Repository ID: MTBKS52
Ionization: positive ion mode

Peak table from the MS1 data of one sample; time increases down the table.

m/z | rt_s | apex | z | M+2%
508.496 | 1004 | 2.5e1 | - | -
705.666 | 1004 | 2.5e1 | - | -
525.519 | 1004 | 2.3e1 | - | -
327.249 | 1004 | 1.7e1 | - | -
136.025 | 1004 | 1.4e1 | - | -
495.480 | 1004 | 1.3e1 | - | -
756.733 | 1004 | 1.3e1 | - | -
147.936 | 1004 | 1.2e1 | - | -
366.326 | 1004 | 1.2e1 | - | -
660.643 | 1004 | 5.0e1 | - | -
593.580 | 1004 | 4.3e1 | - | -
588.545 | 1004 | 4.1e1 | - | -
532.480 | 1004 | 2.6e1 | - | -
557.476 | 1004 | 1.9e1 | - | -
505.452 | 1004 | 1.7e1 | - | -
744.733 | 1004 | 1.3e1 | - | -
331.211 | 1004 | 1.2e1 | - | -
182.194 | 1005 | 4.6e1 | - | -
385.294 | 1005 | 2.8e1 | - | -
706.712 | 1005 | 2.8e1 | - | -
533.472 | 1005 | 2.3e1 | - | -
129.996 | 1005 | 1.6e1 | - | -
649.635 | 1005 | 3.9e1 | - | -
574.529 | 1005 | 3.7e1 | - | -
614.546 | 1005 | 3.5e1 | - | -
589.535 | 1005 | 2.9e1 | - | -
537.522 | 1005 | 2.6e1 | - | -
129.992 | 1005 | 1.8e1 | - | -
499.388 | 1005 | 1.6e1 | - | -
729.662 | 1005 | 1.4e1 | - | -
557.589 | 1005 | 9.1e0 | - | -
536.517 | 1006 | 4.3e1 | - | -
617.573 | 1006 | 4.1e1 | - | -
635.621 | 1006 | 3.8e1 | - | -
654.602 | 1006 | 2.8e1 | - | -
651.656 | 1006 | 2.7e1 | - | -
730.714 | 1006 | 2.2e1 | - | -
535.510 | 1006 | 1.9e1 | - | -
528.542 | 1006 | 1.6e1 | - | -
647.506 | 1006 | 1.1e1 | - | -
552.549 | 1006 | 5.0e1 | - | -
624.632 | 1006 | 4.3e1 | - | -
567.561 | 1006 | 3.6e1 | - | -
603.561 | 1006 | 3.2e1 | - | -
700.663 | 1006 | 3.1e1 | - | -
645.605 | 1006 | 2.9e1 | - | -
584.600 | 1006 | 2.0e1 | - | -
685.633 | 1006 | 1.8e1 | - | -
250.186 | 1006 | 1.7e1 | - | -
452.402 | 1006 | 1.5e1 | - | -
619.588 | 1007 | 3.9e1 | - | -
678.686 | 1007 | 3.5e1 | - | -
563.534 | 1007 | 3.4e1 | - | -
510.506 | 1007 | 3.0e1 | - | -
663.473 | 1007 | 2.9e1 | - | -
575.523 | 1007 | 2.7e1 | - | -
102.094 | 1007 | 1.2e1 | - | -
601.536 | 1007 | 3.5e1 | - | -
643.593 | 1007 | 3.1e1 | - | -
102.089 | 1007 | 2.6e1 | - | -
612.646 | 1007 | 2.3e1 | - | -
475.388 | 1007 | 9.1e0 | - | -
793.610 | 1007 | 9.1e0 | - | -
662.643 | 1008 | 4.3e1 | - | -
554.565 | 1008 | 4.2e1 | - | -
674.659 | 1008 | 3.6e1 | - | -
551.528 | 1008 | 3.5e1 | - | -
675.651 | 1008 | 2.6e1 | - | -
512.523 | 1008 | 2.3e1 | - | -
544.495 | 1008 | 1.5e1 | - | -
149.936 | 1008 | 1.0e1 | - | -
482.472 | 1008 | 1.4e1 | - | -
652.654 | 1009 | 4.6e1 | - | -
616.586 | 1009 | 4.5e1 | - | -
579.560 | 1009 | 4.3e1 | - | -
607.593 | 1009 | 4.2e1 | - | -
628.569 | 1009 | 3.7e1 | - | -
631.595 | 1009 | 3.2e1 | - | -
546.507 | 1009 | 2.4e1 | - | -
669.618 | 1009 | 2.2e1 | - | -
494.466 | 1009 | 2.0e1 | - | -
511.486 | 1009 | 1.9e1 | - | -
625.651 | 1009 | 1.9e1 | - | -
773.645 | 1009 | 1.3e1 | - | -
265.968 | 1009 | 1.2e1 | - | -
616.572 | 1010 | 4.8e1 | - | -
568.584 | 1010 | 4.3e1 | - | -
562.531 | 1010 | 4.2e1 | - | -
623.631 | 1010 | 3.8e1 | - | -
651.659 | 1010 | 3.6e1 | - | -
619.480 | 1010 | 2.6e1 | - | -
720.709 | 1010 | 2.4e1 | - | -
746.584 | 1010 | 1.1e1 | - | -
575.531 | 1010 | 2.4e1 | - | -
520.488 | 1010 | 2.4e1 | - | -
538.172 | 1010 | 2.2e1 | - | -
532.499 | 1010 | 1.9e1 | - | -
630.591 | 1011 | 4.4e1 | - | -
549.515 | 1011 | 3.4e1 | - | -
686.637 | 1011 | 3.3e1 | - | -
477.434 | 1011 | 1.0e1 | - | -
291.253 | 1011 | 8.5e0 | - | -
550.540 | 1011 | 5.2e1 | - | -
385.297 | 1011 | 3.3e1 | - | -
313.235 | 1011 | 3.1e1 | - | -
537.173 | 1011 | 2.9e1 | - | -
611.637 | 1011 | 2.9e1 | - | -
642.585 | 1011 | 2.6e1 | - | -
750.536 | 1011 | 2.2e1 | - | -
597.598 | 1011 | 2.2e1 | - | -
422.363 | 1011 | 1.9e1 | - | -
519.456 | 1011 | 1.9e1 | - | -
147.936 | 1011 | 1.1e1 | - | -
540.553 | 1012 | 4.0e1 | - | -
524.520 | 1012 | 3.9e1 | - | -
633.600 | 1012 | 3.7e1 | - | -
445.317 | 1012 | 2.9e1 | - | -
774.759 | 1012 | 1.5e1 | - | -
674.655 | 1012 | 3.8e1 | - | -
690.682 | 1012 | 3.6e1 | - | -
589.545 | 1012 | 2.9e1 | - | -
392.283 | 1012 | 2.8e1 | - | -
399.310 | 1012 | 2.6e1 | - | -
713.670 | 1012 | 1.0e1 | - | -
554.568 | 1013 | 4.7e1 | - | -
313.241 | 1013 | 3.5e1 | - | -
706.674 | 1013 | 3.2e1 | - | -
659.620 | 1013 | 3.1e1 | - | -
567.574 | 1013 | 3.0e1 | - | -
703.558 | 1013 | 2.3e1 | - | -
563.527 | 1013 | 3.7e1 | - | -
601.546 | 1013 | 3.7e1 | - | -
637.646 | 1013 | 3.3e1 | - | -
553.551 | 1013 | 3.2e1 | - | -
629.561 | 1013 | 3.2e1 | - | -
577.542 | 1013 | 3.2e1 | - | -
471.344 | 1013 | 1.0e1 | - | -
170.100 | 1013 | 8.1e0 | - | -
631.588 | 1014 | 5.1e1 | - | -
591.557 | 1014 | 4.7e1 | - | -
664.657 | 1014 | 4.4e1 | - | -
630.584 | 1014 | 4.4e1 | - | -
548.523 | 1014 | 3.2e1 | - | -
572.505 | 1014 | 2.7e1 | - | -
392.292 | 1014 | 2.4e1 | - | -
763.520 | 1014 | 2.3e1 | - | -
507.463 | 1014 | 2.2e1 | - | -
559.492 | 1014 | 2.2e1 | - | -
540.457 | 1014 | 1.6e1 | - | -
335.280 | 1014 | 1.2e1 | - | -
136.027 | 1014 | 1.0e1 | - | -
616.569 | 1014 | 5.0e1 | - | -
522.504 | 1014 | 3.7e1 | - | -
615.545 | 1014 | 3.6e1 | - | -
526.541 | 1014 | 2.8e1 | - | -
489.338 | 1014 | 1.8e1 | - | -
261.133 | 1014 | 1.6e1 | - | -
484.489 | 1014 | 1.3e1 | - | -
158.968 | 1014 | 1.0e1 | - | -
564.547 | 1015 | 5.3e1 | - | -
610.616 | 1015 | 5.2e1 | - | -
609.608 | 1015 | 4.6e1 | - | -
593.573 | 1015 | 4.6e1 | - | -
182.194 | 1015 | 4.4e1 | - | -
546.494 | 1015 | 2.4e1 | - | -
751.540 | 1015 | 2.0e1 | - | -
582.597 | 1015 | 5.0e1 | - | -
621.608 | 1015 | 4.6e1 | - | -
628.590 | 1015 | 3.4e1 | - | -
661.636 | 1015 | 3.1e1 | - | -
684.638 | 1015 | 3.0e1 | - | -
585.509 | 1015 | 2.3e1 | - | -
598.534 | 1015 | 2.2e1 | - | -
722.675 | 1015 | 1.9e1 | - | -
591.567 | 1016 | 4.0e1 | - | -
696.660 | 1016 | 3.2e1 | - | -
627.573 | 1016 | 3.1e1 | - | -
663.471 | 1016 | 2.5e1 | - | -
466.430 | 1016 | 1.0e1 | - | -
464.409 | 1016 | 8.1e0 | - | -
581.585 | 1016 | 4.0e1 | - | -
540.544 | 1016 | 3.9e1 | - | -
524.513 | 1016 | 3.7e1 | - | -
534.505 | 1016 | 3.4e1 | - | -
600.542 | 1016 | 3.4e1 | - | -
545.470 | 1016 | 3.0e1 | - | -
586.524 | 1016 | 2.8e1 | - | -
587.518 | 1016 | 2.7e1 | - | -
508.484 | 1016 | 2.2e1 | - | -
523.509 | 1016 | 2.1e1 | - | -
505.443 | 1016 | 2.0e1 | - | -
764.550 | 1016 | 1.7e1 | - | -
129.992 | 1016 | 1.0e1 | - | -
393.306 | 1017 | 4.2e1 | - | -
573.502 | 1017 | 2.6e1 | - | -
765.504 | 1017 | 2.2e1 | - | -
665.696 | 1017 | 1.9e1 | - | -
590.565 | 1017 | 4.7e1 | - | -
616.581 | 1017 | 3.9e1 | - | -
645.608 | 1017 | 3.5e1 | - | -
690.690 | 1017 | 3.5e1 | - | -
484.387 | 1017 | 1.9e1 | - | -
773.652 | 1017 | 1.5e1 | - | -
607.586 | 1018 | 5.3e1 | - | -
552.552 | 1018 | 4.8e1 | - | -
579.563 | 1018 | 4.1e1 | - | -
551.536 | 1018 | 3.4e1 | - | -
627.552 | 1018 | 2.7e1 | - | -
569.585 | 1018 | 2.5e1 | - | -
597.611 | 1018 | 2.4e1 | - | -
528.416 | 1018 | 2.0e1 | - | -
958.575 | 1018 | 4.8e1 | - | -
674.652 | 1018 | 4.7e1 | - | -
718.722 | 1018 | 3.0e1 | - | -
692.705 | 1018 | 3.0e1 | - | -
572.490 | 1018 | 2.9e1 | - | -
546.492 | 1018 | 2.7e1 | - | -
537.520 | 1018 | 2.5e1 | - | -
607.595 | 1019 | 4.5e1 | - | -
539.539 | 1019 | 2.8e1 | - | -
700.661 | 1019 | 2.5e1 | - | -
750.526 | 1019 | 2.3e1 | - | -
102.090 | 1019 | 1.9e1 | - | -
702.538 | 1019 | 1.6e1 | - | -
359.249 | 1019 | 1.4e1 | - | -
789.611 | 1019 | 1.3e1 | - | -
952.604 | 1019 | 4.0e1 | - | -
659.618 | 1019 | 3.6e1 | - | -
718.701 | 1019 | 2.4e1 | - | -
746.692 | 1019 | 1.6e1 | - | -
149.022 | 1020 | 1.5e1 | - | -
360.330 | 1020 | 4.9e1 | - | -
193.163 | 1020 | 2.6e1 | - | -
211.173 | 1020 | 1.7e1 | - | -
903.751 | 1020 | 1.3e1 | - | -
647.617 | 1021 | 3.6e1 | - | -
226.182 | 1021 | 3.5e1 | - | -
613.502 | 1021 | 5.2e1 | - | -
597.627 | 1021 | 2.7e1 | - | -
577.393 | 1021 | 2.4e1 | - | -
969.632 | 1021 | 1.6e1 | - | -
602.564 | 1022 | 5.1e1 | - | -
975.556 | 1022 | 4.2e1 | - | -
521.491 | 1022 | 2.2e1 | - | -
525.523 | 1022 | 1.8e1 | - | -
661.505 | 1022 | 1.6e1 | - | -
575.413 | 1022 | 1.6e1 | - | -
644.612 | 1022 | 5.1e1 | - | -
603.561 | 1022 | 3.9e1 | - | -
718.710 | 1022 | 3.6e1 | - | -
915.455 | 1022 | 3.4e1 | - | -
1028.576 | 1022 | 1.9e1 | - | -
629.576 | 1023 | 4.1e1 | - | -
698.644 | 1023 | 3.4e1 | - | -
532.486 | 1023 | 3.4e1 | - | -
956.646 | 1023 | 3.0e1 | - | -
689.667 | 1023 | 2.6e1 | - | -
679.690 | 1023 | 2.3e1 | - | -
506.468 | 1023 | 2.1e1 | - | -
1027.556 | 1023 | 1.9e1 | - | -
1066.573 | 1023 | 1.5e1 | - | -
601.541 | 1023 | 5.0e1 | - | -
182.191 | 1023 | 5.0e1 | - | -
510.499 | 1023 | 3.9e1 | - | -
651.650 | 1023 | 3.7e1 | - | -
928.547 | 1023 | 3.3e1 | - | -
545.480 | 1023 | 2.4e1 | - | -
733.714 | 1023 | 2.0e1 | - | -
631.587 | 1024 | 4.8e1 | - | -
524.517 | 1024 | 4.8e1 | - | -
661.623 | 1024 | 4.7e1 | - | -
656.603 | 1024 | 4.5e1 | - | -
750.539 | 1024 | 4.2e1 | - | -
445.320 | 1024 | 4.0e1 | - | -
657.613 | 1024 | 3.3e1 | - | -
685.641 | 1024 | 3.0e1 | - | -
511.502 | 1024 | 2.8e1 | - | -
888.531 | 1024 | 2.3e1 | - | -
407.332 | 1024 | 2.2e1 | - | -
149.029 | 1024 | 1.9e1 | - | -
470.464 | 1024 | 1.9e1 | - | -
853.455 | 1024 | 4.9e1 | - | -
536.516 | 1024 | 4.8e1 | - | -
645.597 | 1024 | 4.5e1 | - | -
628.583 | 1024 | 4.4e1 | - | -
549.514 | 1024 | 4.2e1 | - | -
601.545 | 1024 | 3.7e1 | - | -
677.489 | 1024 | 3.2e1 | - | -
587.523 | 1024 | 2.9e1 | - | -
539.530 | 1024 | 2.8e1 | - | -
611.630 | 1024 | 2.6e1 | - | -
630.599 | 1025 | 5.1e1 | - | -
718.703 | 1025 | 4.1e1 | - | -
642.596 | 1025 | 3.6e1 | - | -
547.493 | 1025 | 3.4e1 | - | -
103.960 | 1025 | 3.2e1 | - | -
714.688 | 1025 | 2.7e1 | - | -
555.566 | 1025 | 2.7e1 | - | -
507.460 | 1025 | 2.3e1 | - | -
526.434 | 1025 | 2.2e1 | - | -
102.095 | 1025 | 1.7e1 | - | -
136.027 | 1025 | 1.0e1 | - | -
643.589 | 1025 | 4.8e1 | - | -
686.655 | 1025 | 3.5e1 | - | -
399.319 | 1025 | 2.9e1 | - | -
415.295 | 1025 | 2.2e1 | - | -
484.383 | 1025 | 2.2e1 | - | -
457.352 | 1025 | 1.5e1 | - | -
541.448 | 1025 | 1.3e1 | - | -
686.649 | 1026 | 4.3e1 | - | -
614.561 | 1026 | 4.1e1 | - | -
587.535 | 1026 | 3.9e1 | - | -
551.532 | 1026 | 3.6e1 | - | -
385.299 | 1026 | 3.6e1 | - | -
691.694 | 1026 | 3.1e1 | - | -
523.504 | 1026 | 2.9e1 | - | -
711.689 | 1026 | 2.3e1 | - | -
506.479 | 1026 | 2.3e1 | - | -
962.565 | 1026 | 2.2e1 | - | -
701.557 | 1026 | 1.4e1 | - | -
869.461 | 1026 | 9.1e0 | - | -
628.572 | 1026 | 5.0e1 | - | -
146.986 | 1026 | 3.9e1 | - | -
443.329 | 1026 | 3.9e1 | - | -
627.562 | 1026 | 3.7e1 | - | -
561.517 | 1026 | 3.4e1 | - | -
496.492 | 1026 | 3.1e1 | - | -
574.542 | 1027 | 5.3e1 | - | -
637.642 | 1027 | 4.9e1 | - | -
563.533 | 1027 | 4.3e1 | - | -
385.292 | 1027 | 4.1e1 | - | -
654.623 | 1027 | 4.1e1 | - | -
146.983 | 1027 | 3.7e1 | - | -
600.544 | 1027 | 3.5e1 | - | -
525.521 | 1027 | 2.9e1 | - | -
543.460 | 1027 | 2.4e1 | - | -
612.648 | 1027 | 2.3e1 | - | -
366.322 | 1027 | 2.0e1 | - | -
747.716 | 1027 | 1.6e1 | - | -
633.603 | 1027 | 5.4e1 | - | -
593.575 | 1027 | 5.3e1 | - | -
401.293 | 1027 | 3.9e1 | - | -
597.615 | 1027 | 3.2e1 | - | -
508.489 | 1027 | 3.1e1 | - | -
585.514 | 1027 | 3.1e1 | - | -
158.967 | 1027 | 1.3e1 | - | -
565.549 | 1028 | 4.7e1 | - | -
553.549 | 1028 | 3.6e1 | - | -
693.709 | 1028 | 3.3e1 | - | -
584.503 | 1028 | 2.6e1 | - | -
505.458 | 1028 | 1.7e1 | - | -
894.503 | 1028 | 1.5e1 | - | -
419.324 | 1028 | 4.5e1 | - | -
560.523 | 1028 | 3.3e1 | - | -
667.690 | 1028 | 2.8e1 | - | -
530.451 | 1028 | 1.8e1 | - | -
226.955 | 1028 | 1.6e1 | - | -
753.548 | 1029 | 4.9e1 | - | -
589.545 | 1029 | 4.7e1 | - | -
545.474 | 1029 | 2.7e1 | - | -
955.605 | 1029 | 2.7e1 | - | -
559.498 | 1029 | 2.5e1 | - | -
480.459 | 1029 | 2.3e1 | - | -
514.535 | 1029 | 1.8e1 | - | -
477.428 | 1029 | 1.1e1 | - | -
335.281 | 1029 | 1.0e1 | - | -
701.411 | 1029 | 5.4e1 | - | -
737.553 | 1029 | 3.9e1 | - | -
535.509 | 1029 | 2.8e1 | - | -
124.087 | 1029 | 1.5e1 | - | -
854.478 | 1029 | 1.2e1 | - | -
615.547 | 1030 | 4.3e1 | - | -
546.492 | 1030 | 3.9e1 | - | -
729.720 | 1030 | 1.8e1 | - | -
934.523 | 1030 | 1.7e1 | - | -
443.335 | 1030 | 3.9e1 | - | -
845.657 | 1030 | 3.5e1 | - | -
641.572 | 1030 | 3.3e1 | - | -
508.480 | 1030 | 2.7e1 | - | -
575.420 | 1030 | 2.6e1 | - | -
674.648 | 1031 | 5.0e1 | 1 | -
549.514 | 1031 | 3.9e1 | - | -
844.650 | 1031 | 3.5e1 | - | -
570.598 | 1031 | 3.4e1 | - | -
571.497 | 1031 | 2.7e1 | - | -
719.718 | 1031 | 1.7e1 | - | -
589.539 | 1031 | 4.9e1 | - | -
682.641 | 1031 | 4.6e1 | - | -
419.318 | 1031 | 4.6e1 | - | -
692.700 | 1031 | 4.1e1 | - | -
445.314 | 1031 | 2.7e1 | - | -
556.459 | 1031 | 2.5e1 | - | -
600.544 | 1032 | 5.0e1 | - | -
686.656 | 1032 | 4.4e1 | - | -
681.480 | 1032 | 4.3e1 | - | -
401.288 | 1032 | 3.8e1 | - | -
681.635 | 1032 | 3.0e1 | - | -
722.517 | 1032 | 2.8e1 | - | -
711.673 | 1032 | 2.4e1 | - | -
655.588 | 1032 | 3.8e1 | - | -
